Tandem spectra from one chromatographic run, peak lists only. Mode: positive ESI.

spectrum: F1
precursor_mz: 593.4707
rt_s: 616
productMz: [87.044, 246.223, 280.275, 281.110, 284.265, 287.206, 310.308, 313.274, 320.226, 321.275, 404.246, 425.742, 457.324, 460.380, 590.385, 591.363, 591.412, 591.445, 591.478, 591.513, 593.478]
ab: [2.5, 3.1, 5.2, 2.5, 3.0, 3.3, 3.1, 2.5, 4.3, 4.5, 2.4, 4.3, 3.1, 4.2, 10.2, 3.0, 4.6, 4.0, 3.0, 2.4, 100.0]

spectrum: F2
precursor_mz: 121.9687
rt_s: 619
productMz: [80.052, 121.965]
ab: [2.5, 100.0]

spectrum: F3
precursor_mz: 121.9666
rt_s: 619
productMz: [103.956, 121.966]
ab: [2.2, 100.0]

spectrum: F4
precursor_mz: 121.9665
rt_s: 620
productMz: [121.967, 121.991, 122.100]
ab: [100.0, 2.3, 14.9]

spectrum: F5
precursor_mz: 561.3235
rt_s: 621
productMz: [83.086, 109.101, 111.115, 121.100, 124.088, 245.220, 263.229, 281.245, 281.955, 282.282, 388.047, 416.360, 437.247, 444.130, 479.329, 487.449, 495.293, 515.307, 558.807, 559.102, 559.384, 559.455, 559.517, 561.322]
ab: [7.3, 4.8, 5.0, 8.8, 7.8, 10.8, 5.5, 7.3, 4.3, 5.5, 6.3, 5.5, 9.3, 4.3, 5.5, 4.0, 5.0, 9.3, 4.3, 6.8, 100.0, 11.3, 19.1, 97.8]

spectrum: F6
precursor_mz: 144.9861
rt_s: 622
productMz: [121.966, 123.966, 131.962]
ab: [100.0, 2.0, 12.1]

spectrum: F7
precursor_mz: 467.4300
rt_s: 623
productMz: [124.120, 233.196, 242.270, 285.258, 326.297, 360.972, 368.239, 419.002, 420.712, 422.440, 423.323, 465.418, 467.436]
ab: [6.1, 5.4, 4.4, 4.9, 6.3, 6.6, 4.9, 5.6, 9.6, 5.6, 4.0, 25.8, 100.0]

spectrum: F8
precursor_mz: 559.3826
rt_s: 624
productMz: [87.042, 117.086, 124.085, 135.003, 198.086, 203.128, 295.093, 311.289, 321.160, 324.303, 389.395, 413.211, 425.065, 437.387, 470.445, 486.434, 488.450, 501.036, 513.372, 515.310, 520.254, 556.370, 556.428, 556.534, 557.459, 557.534, 559.380]
ab: [10.7, 7.3, 9.1, 6.4, 10.4, 11.3, 8.8, 5.5, 5.2, 11.9, 5.5, 9.1, 5.2, 5.2, 7.3, 24.7, 5.2, 6.7, 5.5, 8.8, 5.2, 17.7, 6.4, 5.5, 15.9, 10.1, 100.0]

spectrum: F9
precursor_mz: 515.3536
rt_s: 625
productMz: [229.130, 266.136, 325.020, 430.491, 466.853, 468.427, 469.344, 512.365, 512.401, 512.441, 513.350, 515.352]
ab: [10.3, 8.3, 12.1, 11.7, 5.5, 9.0, 6.2, 6.2, 7.2, 5.9, 19.3, 100.0]

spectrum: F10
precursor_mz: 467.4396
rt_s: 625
productMz: [90.976, 127.152, 133.082, 149.136, 155.005, 155.818, 163.151, 186.180, 191.182, 339.284, 457.085, 463.071, 465.234, 465.318, 465.421, 467.435]
ab: [7.9, 7.9, 11.3, 7.6, 10.3, 6.2, 6.9, 6.9, 8.2, 6.2, 7.6, 7.6, 7.6, 7.9, 40.2, 100.0]

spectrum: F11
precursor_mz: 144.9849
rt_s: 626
productMz: [121.966, 131.961, 144.982]
ab: [100.0, 11.5, 37.0]

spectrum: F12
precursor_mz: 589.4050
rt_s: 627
productMz: [81.033, 87.046, 89.063, 117.091, 126.059, 159.101, 195.136, 214.154, 217.193, 231.199, 247.174, 262.249, 311.312, 331.267, 348.313, 419.392, 486.833, 487.437, 519.389, 524.861, 586.402, 587.228, 587.383, 587.416, 587.494, 587.545, 589.410]
ab: [5.6, 5.4, 5.4, 5.1, 7.7, 4.9, 5.4, 4.7, 5.8, 9.2, 11.6, 6.0, 8.3, 6.0, 4.9, 4.9, 6.9, 4.7, 4.7, 6.6, 8.3, 4.5, 4.5, 12.0, 12.2, 36.0, 100.0]

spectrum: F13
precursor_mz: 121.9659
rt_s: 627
productMz: [98.950, 107.961, 121.966]
ab: [2.6, 4.2, 100.0]

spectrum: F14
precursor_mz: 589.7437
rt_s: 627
productMz: [81.033, 115.113, 145.091, 173.153, 185.138, 196.147, 247.167, 285.871, 306.274, 307.266, 310.310, 324.311, 336.339, 343.904, 399.774, 401.947, 405.397, 500.415, 545.313, 550.988, 575.392, 580.246, 587.411, 587.548, 588.110, 589.739]
ab: [7.0, 6.0, 9.0, 12.5, 11.8, 7.5, 8.5, 9.8, 17.3, 6.5, 11.8, 10.3, 7.5, 10.0, 6.8, 7.8, 8.8, 8.8, 9.0, 9.5, 8.0, 6.3, 28.8, 43.1, 9.0, 100.0]

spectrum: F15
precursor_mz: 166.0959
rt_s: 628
productMz: [84.067, 107.059, 124.087, 125.073, 125.093, 131.085, 148.090, 150.071, 166.100]
ab: [8.8, 3.8, 69.0, 7.9, 7.9, 5.9, 6.8, 5.9, 100.0]

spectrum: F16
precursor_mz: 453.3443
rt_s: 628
productMz: [187.038, 188.047, 199.168, 207.002, 228.060, 247.219, 283.025, 307.066, 325.225, 325.272, 326.271, 353.224, 386.296, 391.197, 403.984, 408.467, 411.267, 451.220, 451.385]
ab: [100.0, 75.3, 31.9, 31.9, 31.9, 37.7, 47.8, 39.1, 40.6, 52.1, 37.7, 30.4, 24.6, 26.1, 34.8, 29.0, 27.5, 33.3, 39.1]

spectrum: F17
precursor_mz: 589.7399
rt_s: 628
productMz: [81.029, 97.100, 115.095, 157.102, 158.124, 173.150, 185.134, 199.166, 204.851, 251.199, 272.203, 277.967, 306.287, 369.254, 428.298, 433.378, 487.326, 501.329, 505.328, 525.274, 563.305, 571.505, 586.407, 587.372, 587.417, 587.499, 587.547, 589.741]
ab: [3.6, 4.5, 4.7, 4.1, 3.8, 4.0, 4.1, 4.0, 6.0, 4.5, 3.6, 4.2, 3.6, 4.4, 5.9, 4.2, 4.1, 4.0, 3.6, 3.7, 4.5, 5.2, 9.5, 5.6, 11.4, 7.4, 22.7, 100.0]

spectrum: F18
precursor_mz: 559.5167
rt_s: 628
productMz: [87.046, 144.106, 165.094, 165.130, 182.892, 261.168, 264.270, 284.813, 309.152, 334.353, 342.960, 473.285, 487.434, 513.325, 515.316, 517.967, 540.461, 556.369, 556.544, 557.372, 557.463, 557.521, 557.883, 559.520]
ab: [15.7, 6.6, 4.4, 6.9, 4.9, 4.2, 4.4, 7.4, 5.6, 4.9, 5.6, 4.2, 8.8, 3.9, 21.1, 4.4, 5.1, 5.1, 4.4, 8.6, 14.2, 9.1, 7.4, 100.0]

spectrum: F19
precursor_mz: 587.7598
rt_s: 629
productMz: [115.110, 117.090, 139.075, 157.117, 172.070, 177.110, 185.140, 214.149, 232.194, 257.141, 264.195, 291.213, 306.293, 319.132, 391.356, 447.265, 485.348, 505.327, 543.479, 544.552, 584.504, 585.255, 585.301, 585.414, 585.466, 585.508]
ab: [66.0, 100.0, 64.0, 50.0, 52.0, 40.0, 82.0, 56.0, 52.0, 54.0, 52.0, 46.0, 66.0, 48.0, 50.0, 56.0, 44.0, 40.0, 72.0, 92.0, 76.0, 40.0, 40.0, 48.0, 48.0, 50.0]

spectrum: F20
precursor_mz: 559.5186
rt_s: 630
productMz: [114.058, 123.066, 147.012, 165.087, 177.113, 195.121, 227.194, 245.209, 257.133, 278.182, 299.148, 375.218, 381.153, 398.323, 398.373, 405.345, 421.226, 457.286, 486.439, 493.148, 497.834, 503.469, 506.619, 515.319, 516.324, 554.148, 556.453, 556.531, 557.306, 557.390, 557.470, 557.731, 559.520]
ab: [0.8, 0.7, 0.9, 0.6, 0.9, 0.7, 1.1, 1.2, 0.8, 0.6, 0.9, 0.9, 0.9, 0.7, 0.6, 1.0, 0.7, 0.7, 1.2, 0.9, 0.8, 0.8, 0.8, 2.2, 1.1, 0.9, 1.2, 1.5, 1.2, 1.4, 1.2, 0.8, 100.0]

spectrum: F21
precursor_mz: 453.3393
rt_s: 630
productMz: [187.037, 188.036, 205.035, 257.260, 267.111, 333.826, 372.974, 384.201, 410.996, 451.207, 451.418, 453.334]
ab: [50.0, 9.7, 12.9, 16.1, 15.1, 12.9, 9.7, 15.6, 11.8, 10.7, 14.5, 100.0]

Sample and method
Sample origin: Homo sapiens
Acquired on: maXis impact HD
Study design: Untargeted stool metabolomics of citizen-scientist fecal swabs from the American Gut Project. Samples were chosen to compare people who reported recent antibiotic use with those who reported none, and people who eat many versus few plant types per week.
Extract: 90% ethanol-water
Material: stool (fecal swab)
Method: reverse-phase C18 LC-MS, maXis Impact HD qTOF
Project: American Gut Phase 1 - Metabolomics
Keywords: human, stool, fecal, metabolome
